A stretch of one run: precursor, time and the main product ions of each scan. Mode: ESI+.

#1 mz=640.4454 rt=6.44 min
640.4443:100 638.4745:1 637.9620:1 637.4651:2 325.1998:2 301.7292:1 243.1711:1 214.1550:5 185.1309:2 173.1517:3

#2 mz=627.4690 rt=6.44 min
625.0287:20 624.0367:100 369.2629:14 243.1740:20 214.1549:36 185.1336:17 173.1500:45 117.0872:26 115.1084:25 81.0251:20

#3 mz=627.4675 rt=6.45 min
625.0387:25 624.0331:100 243.1734:28 214.1546:62 185.1310:33 175.1314:18 173.1515:73 117.0891:17 115.1081:45 81.0271:29

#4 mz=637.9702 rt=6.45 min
637.9669:75 635.5147:56 635.4675:95 337.1104:56 325.1942:100 323.1467:57 321.2060:56 301.2206:64 214.1486:100 115.1091:67

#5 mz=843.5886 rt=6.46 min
843.5894:100 841.9217:39 841.6572:23 841.6161:18 841.5662:19 841.0942:11 839.6587:19 839.5831:9 383.3021:12 186.1212:14

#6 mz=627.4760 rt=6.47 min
625.0427:13 624.0343:100 243.1775:11 233.1722:11 231.1981:16 214.1569:25 185.1320:22 173.1532:47 115.1076:22 81.0265:16

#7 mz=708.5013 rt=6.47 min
706.4817:3 705.4772:4 366.1369:17 365.1368:100 337.0974:3 235.1566:6 233.1740:4 206.1381:8 175.1420:6 157.1199:7

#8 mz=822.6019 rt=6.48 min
349.2641:35 291.2153:50 233.1762:68 175.1305:100 117.0870:81 115.1067:54 115.0729:59 108.0820:52 101.0931:41 87.0421:51

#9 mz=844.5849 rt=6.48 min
844.5810:100 842.5745:9 842.2603:7 842.1147:6 841.9691:4 841.9114:10 841.6323:7 841.5754:7 365.1382:4 206.1361:5

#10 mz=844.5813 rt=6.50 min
844.5813:100 842.5969:5 842.2503:11 842.0945:6 841.8994:6 841.5837:11 840.6572:5 679.4705:4 233.1733:3 186.1204:6

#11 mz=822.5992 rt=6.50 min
367.2662:30 320.2390:30 291.2167:45 262.2005:34 233.1739:64 175.1319:100 157.1178:45 137.1035:59 117.0873:68 108.0812:35

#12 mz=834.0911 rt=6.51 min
831.6127:46 621.4205:46 563.3771:56 447.2894:53 273.1874:69 244.1656:59 215.1424:100 186.1204:55 175.1314:47 117.0868:47

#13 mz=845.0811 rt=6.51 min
845.0802:100 843.1035:2 842.9132:2 842.5947:6 842.2440:6 842.1114:3 841.9011:5 841.5762:6 679.4573:2 563.3743:2

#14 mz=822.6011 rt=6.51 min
291.2152:51 262.1942:48 233.1738:87 204.1546:40 175.1316:100 166.1255:50 137.1035:45 117.0872:75 115.0719:56 108.0815:41

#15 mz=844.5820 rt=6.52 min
844.5813:100 842.6772:2 842.5996:4 842.2511:2 842.1068:4 841.9032:4 841.5706:3 840.6573:2 840.6146:1 206.1427:2

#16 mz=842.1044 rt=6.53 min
842.1010:100 839.6597:94 839.5964:46 679.4623:38 621.4097:45 389.2515:24 233.1688:34 215.1421:72 180.0959:25 175.1318:32

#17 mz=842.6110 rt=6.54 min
842.5984:100 841.1103:40 840.6646:98 840.6122:30 839.6609:98 795.5513:31 679.4663:29 360.2528:41 175.1326:48 115.0749:34

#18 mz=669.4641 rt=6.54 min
669.4702:100 667.5471:71 666.5370:14 621.4169:12 233.1674:14 166.1279:14 137.1033:22 117.0848:22 108.0833:19 87.0375:17

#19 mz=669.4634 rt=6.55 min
669.4633:100 667.5385:28 666.9806:13 325.2014:8 244.1587:9 233.1841:9 215.1500:7 175.1330:8 137.1035:14 117.0874:7

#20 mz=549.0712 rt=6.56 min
547.3904:20 432.2722:22 367.2642:30 337.0948:23 262.2598:31 175.1303:82 157.1235:28 117.0859:73 108.0843:100 87.0375:32

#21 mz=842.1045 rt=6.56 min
842.0969:100 839.6453:62 833.5916:21 737.4993:26 679.4715:28 621.4302:18 447.2961:51 389.2569:24 215.1446:27 186.1244:21

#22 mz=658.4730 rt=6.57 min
607.3920:23 272.1956:38 243.1764:41 233.1712:24 214.1542:70 185.1330:82 173.1516:100 117.0872:43 115.1079:45 81.0263:57

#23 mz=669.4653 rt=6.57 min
669.4644:100 667.5532:27 667.5041:6 447.2898:7 365.1352:5 309.2804:5 175.1310:9 166.1259:6 137.1038:7 117.0887:13

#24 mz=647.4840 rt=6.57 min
338.1081:11 337.1040:100 291.2172:4 233.1718:8 175.1343:6 173.1527:10 117.0883:15 115.1081:16 108.0791:2 99.0767:3

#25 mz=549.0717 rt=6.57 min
547.3434:19 546.3500:20 349.2556:19 262.2542:53 233.1693:43 175.1320:60 117.0868:100 115.0737:27 108.0821:28 87.0404:40

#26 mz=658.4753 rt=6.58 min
272.1988:47 243.1759:66 214.1541:100 185.1327:51 175.1341:23 174.1545:38 173.1476:92 117.0874:23 115.1083:89 81.0270:50

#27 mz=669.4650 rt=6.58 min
669.4654:100 667.5506:11 667.4930:5 666.5340:3 365.1407:4 310.2876:3 272.1953:3 175.1296:3 173.1569:4 117.0883:5

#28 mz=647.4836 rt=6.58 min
645.5653:3 338.1070:11 337.1060:100 233.1735:8 176.1347:3 175.1308:8 173.1519:15 117.0864:15 115.1077:17 115.0740:4

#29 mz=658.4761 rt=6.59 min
272.1987:18 243.1759:51 231.1963:29 214.1547:71 185.1343:67 175.1311:25 173.1529:100 117.0857:22 115.1086:94 81.0252:23

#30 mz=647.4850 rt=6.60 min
338.1079:11 337.1042:100 291.2111:8 233.1763:5 175.1302:11 173.1505:13 117.0867:23 115.1081:16 115.0715:4 101.0938:3

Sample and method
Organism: Homo sapiens
Mass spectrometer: maXis
Material: skin
Clinical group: healthy
Dataset: DrugMetabolism
Accession: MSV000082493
